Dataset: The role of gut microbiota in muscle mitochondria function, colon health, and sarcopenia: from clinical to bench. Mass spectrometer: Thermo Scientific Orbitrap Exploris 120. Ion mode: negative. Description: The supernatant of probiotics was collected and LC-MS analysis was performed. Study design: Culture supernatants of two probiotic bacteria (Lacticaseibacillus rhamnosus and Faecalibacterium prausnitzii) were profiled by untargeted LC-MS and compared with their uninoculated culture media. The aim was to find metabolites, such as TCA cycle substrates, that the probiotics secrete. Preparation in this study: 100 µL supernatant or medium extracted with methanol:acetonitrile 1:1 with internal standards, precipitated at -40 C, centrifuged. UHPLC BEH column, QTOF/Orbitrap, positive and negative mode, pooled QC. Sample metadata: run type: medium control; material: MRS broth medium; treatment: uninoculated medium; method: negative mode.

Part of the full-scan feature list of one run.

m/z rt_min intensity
1086.6 2.06 4.0e4
173.1 2.07 6.8e5
329.1 2.07 6.7e5
100.0 2.07 4.6e5
399.3 2.07 3.0e5
499.2 2.07 1.8e5
1103.6 2.07 9.7e4
485.2 2.07 7.1e4
433.2 2.07 6.3e4
185.0 2.08 7.6e5
196.1 2.08 6.2e5
245.1 2.08 5.1e5
143.0 2.08 4.9e5
271.1 2.08 4.2e5
159.0 2.08 2.5e5
190.0 2.08 1.8e5
538.3 2.08 8.2e4
416.1 2.08 4.8e4
160.0 2.10 1.2e6
264.1 2.10 4.0e5
351.1 2.10 2.3e5
166.1 2.10 2.2e5
368.2 2.10 1.6e5
496.3 2.10 1.2e5
371.1 2.10 1.2e5
209.0 2.10 1.1e5
404.2 2.10 9.9e4
517.2 2.10 9.3e4
298.2 2.10 8.9e4
510.3 2.10 8.1e4
466.2 2.10 7.7e4
456.2 2.10 6.3e4
512.3 2.10 4.0e4
325.0 2.11 1.1e6
340.2 2.11 6.2e5
108.0 2.11 5.3e5
318.1 2.11 3.7e5
197.0 2.11 2.5e5
348.2 2.11 1.8e5
341.0 2.11 1.7e5
